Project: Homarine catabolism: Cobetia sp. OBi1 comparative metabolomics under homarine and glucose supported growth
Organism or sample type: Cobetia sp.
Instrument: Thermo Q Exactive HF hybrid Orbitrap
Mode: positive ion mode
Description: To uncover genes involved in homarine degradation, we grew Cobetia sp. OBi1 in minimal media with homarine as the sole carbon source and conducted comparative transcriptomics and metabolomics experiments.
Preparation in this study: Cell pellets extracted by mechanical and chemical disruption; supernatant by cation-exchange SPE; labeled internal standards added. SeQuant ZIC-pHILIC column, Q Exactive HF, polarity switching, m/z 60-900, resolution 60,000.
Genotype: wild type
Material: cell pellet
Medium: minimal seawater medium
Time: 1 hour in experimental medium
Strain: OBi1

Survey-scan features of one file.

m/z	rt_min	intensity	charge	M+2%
206.040	9.88	3.0e4	-	-
226.129	9.88	2.7e4	-	-
155.087	9.88	2.6e4	-	-
244.118	9.88	2.3e4	-	-
312.041	9.88	1.9e4	-	-
450.991	9.88	1.7e4	-	-
348.981	9.88	1.7e4	-	-
155.054	9.88	1.7e4	-	-
502.110	9.88	1.3e4	-	-
138.907	9.88	1.2e4	-	-
347.018	9.89	6.5e4	-	-
219.134	9.89	6.4e4	-	-
325.036	9.89	4.7e4	-	-
82.946	9.89	4.6e4	-	-
221.040	9.89	4.2e4	-	-
284.197	9.89	3.3e4	-	-
184.058	9.89	2.9e4	-	-
306.996	9.89	2.1e4	-	-
354.051	9.89	2.0e4	-	-
480.129	9.89	1.7e4	-	-
95.086	9.89	1.4e4	-	-
142.087	9.89	1.4e4	-	-
122.547	9.89	1.0e4	-	-
98.919	9.89	1.0e4	-	-
289.176	9.89	9.2e3	-	-
128.107	9.89	9.0e3	-	-
294.033	9.89	8.5e3	-	-
127.073	9.91	7.3e4	-	-
96.922	9.91	2.6e4	-	-
268.155	9.91	9.9e3	-	-
123.115	9.91	9.5e3	-	-
355.935	9.93	7.3e4	-	-
174.076	9.93	3.2e4	-	-
398.995	9.93	3.0e4	-	-
240.054	9.93	2.1e4	-	-
270.044	9.93	1.9e4	-	-
220.129	9.93	1.5e4	-	-
550.951	9.93	9.5e3	-	-
106.053	9.95	3.2e4	-	-
235.081	9.95	2.2e4	-	-
292.036	9.95	2.0e4	-	-
157.097	9.95	1.5e4	-	-
400.993	9.95	1.3e4	-	-
464.992	9.95	9.8e3	-	-
357.968	9.95	8.9e3	-	-
131.163	9.95	8.2e3	-	-
250.051	9.96	4.0e4	-	-
183.074	9.96	3.8e4	-	-
354.099	9.96	3.7e4	-	-
178.073	9.96	2.0e4	-	-
236.073	9.96	1.9e4	-	-
122.071	9.96	1.7e4	-	-
121.975	9.96	1.2e4	-	-
366.117	9.96	1.0e4	-	-
158.081	9.96	9.9e3	-	-
244.191	9.96	9.9e3	-	-
154.050	9.96	8.1e3	-	-
171.092	9.98	3.6e4	-	-
97.085	9.98	2.1e4	-	-
335.979	9.98	1.8e4	-	-
226.069	9.98	1.1e4	-	-
116.127	10.00	1.0e4	-	-
204.087	10.01	9.4e4	1	-
187.144	10.01	2.5e4	-	-
103.087	10.01	2.3e4	-	-
242.223	10.01	2.2e4	-	-
134.081	10.01	1.9e4	-	-
708.512	10.01	1.0e4	-	-
117.103	10.01	9.9e3	-	-
198.043	10.03	4.8e4	-	-
140.071	10.03	1.7e4	-	-
221.988	10.03	1.5e4	-	-
552.872	10.03	1.3e4	-	-
206.103	10.03	9.5e3	-	-
101.080	10.03	8.8e3	-	-
88.096	10.03	8.4e3	-	-
156.139	10.03	8.3e3	-	-
131.082	10.05	6.2e4	-	-
370.047	10.05	1.9e4	-	-
247.166	10.05	1.7e4	-	-
305.070	10.05	1.2e4	-	-
142.048	10.05	1.1e4	-	-
341.104	10.07	5.5e4	-	-
167.155	10.07	5.5e4	-	-
156.150	10.07	1.2e4	-	-
456.884	10.07	1.1e4	-	-
226.181	10.07	1.0e4	-	-
357.099	10.07	8.6e3	-	-
121.063	10.07	8.2e3	-	-
152.071	10.07	7.9e3	-	-
275.124	10.08	2.3e4	-	-
180.004	10.08	2.0e4	-	-
140.959	10.08	1.7e4	-	-
275.074	10.08	1.5e4	-	-
249.106	10.08	1.1e4	-	-
297.106	10.08	9.3e3	-	-
186.197	10.08	8.5e3	-	-
259.148	10.10	3.4e4	-	-
129.041	10.10	2.6e4	-	-
141.139	10.10	2.4e4	-	-
220.075	10.10	1.5e4	-	-
171.074	10.10	1.4e4	-	-
230.140	10.10	1.1e4	-	-
315.052	10.10	9.5e3	-	-
320.182	10.10	8.3e3	-	-
89.108	10.12	1.1e5	-	-
233.064	10.12	2.9e4	-	-
170.101	10.12	1.3e4	-	-
375.118	10.12	1.3e4	-	-
182.048	10.12	1.1e4	-	-
168.003	10.12	1.1e4	-	-
122.081	10.12	1.1e4	-	-
136.076	10.12	8.6e3	-	-
270.119	10.12	8.6e3	-	-
125.091	10.14	4.1e4	-	-
132.043	10.14	3.2e4	-	-
91.051	10.14	2.0e4	-	-
182.068	10.14	1.2e4	-	-
117.139	10.14	1.1e4	-	-
202.069	10.14	1.1e4	-	-
165.071	10.14	8.9e3	-	-
182.033	10.14	8.5e3	-	-
106.053	10.16	3.3e4	-	-
143.094	10.16	3.2e4	-	-
85.040	10.16	8.2e3	-	-
147.074	10.17	3.5e4	-	-
814.143	10.17	2.0e4	-	-
385.099	10.17	1.2e4	-	-
73.085	10.17	1.0e4	-	-
148.097	10.19	5.2e4	-	-
189.985	10.19	2.1e4	-	-
315.301	10.19	9.6e3	-	-
318.301	10.19	8.7e3	-	-
261.145	10.21	3.8e4	-	-
180.087	10.21	3.5e4	-	-
122.072	10.21	2.5e4	-	-
131.051	10.21	1.7e4	-	-
305.085	10.21	1.1e4	-	-
207.124	10.21	8.7e3	-	-
356.881	10.21	8.5e3	-	-
399.892	10.21	8.0e3	-	-
205.069	10.23	4.9e4	-	-
810.134	10.23	3.7e4	1	-
141.051	10.23	1.9e4	-	-
269.035	10.24	3.0e4	-	-
834.123	10.24	2.1e4	1	-
191.103	10.24	1.1e4	-	-
148.035	10.24	8.9e3	-	-
175.054	10.24	8.4e3	-	-
272.970	10.26	3.9e4	-	-
474.894	10.26	1.7e4	-	-
122.007	10.26	8.5e3	-	-
128.071	10.28	5.2e4	-	-
218.937	10.28	1.4e4	-	-
115.076	10.28	8.6e3	-	-
147.978	10.28	8.3e3	-	-
302.306	10.28	7.9e3	-	-
102.128	10.30	9.9e4	1	-
128.954	10.30	9.7e4	-	-
313.997	10.30	3.3e4	-	-
332.076	10.32	2.9e4	-	-
278.904	10.32	2.6e4	-	-
339.265	10.32	2.3e4	-	-
124.041	10.32	1.5e4	-	-
316.189	10.32	1.1e4	-	-
82.066	10.32	9.2e3	-	-
190.045	10.32	8.6e3	-	-
400.888	10.33	2.8e4	-	-
208.935	10.33	2.5e4	-	-
144.928	10.33	2.2e4	-	-
125.038	10.33	1.8e4	-	-
294.952	10.33	1.6e4	-	-
234.098	10.33	9.3e3	-	-
384.979	10.33	9.3e3	-	-
234.919	10.33	8.2e3	-	-
358.202	10.33	8.1e3	-	-
228.048	10.33	8.1e3	-	-
382.131	10.39	2.2e4	-	-
78.956	10.39	1.6e4	-	-
124.042	10.39	1.4e4	-	-
107.967	10.39	1.3e4	-	-
478.866	10.39	1.2e4	-	-
333.087	10.39	9.7e3	-	-
473.266	10.39	8.1e3	-	-
301.083	10.40	7.7e4	-	-
469.939	10.40	1.5e4	-	-
391.961	10.40	1.2e4	-	-
106.972	10.40	9.6e3	-	-
263.074	10.42	1.9e4	-	-
158.986	10.44	1.1e4	-	-
312.117	10.46	1.4e4	-	-
199.181	10.46	1.1e4	-	-
62.983	10.47	3.9e4	-	-
140.038	10.47	1.1e4	-	-
179.065	10.47	1.1e4	-	-
136.971	10.47	1.0e4	-	-
323.065	10.49	8.4e4	1	-
345.046	10.49	4.1e4	-	-
177.087	10.49	2.2e4	-	-
214.984	10.49	2.1e4	-	-
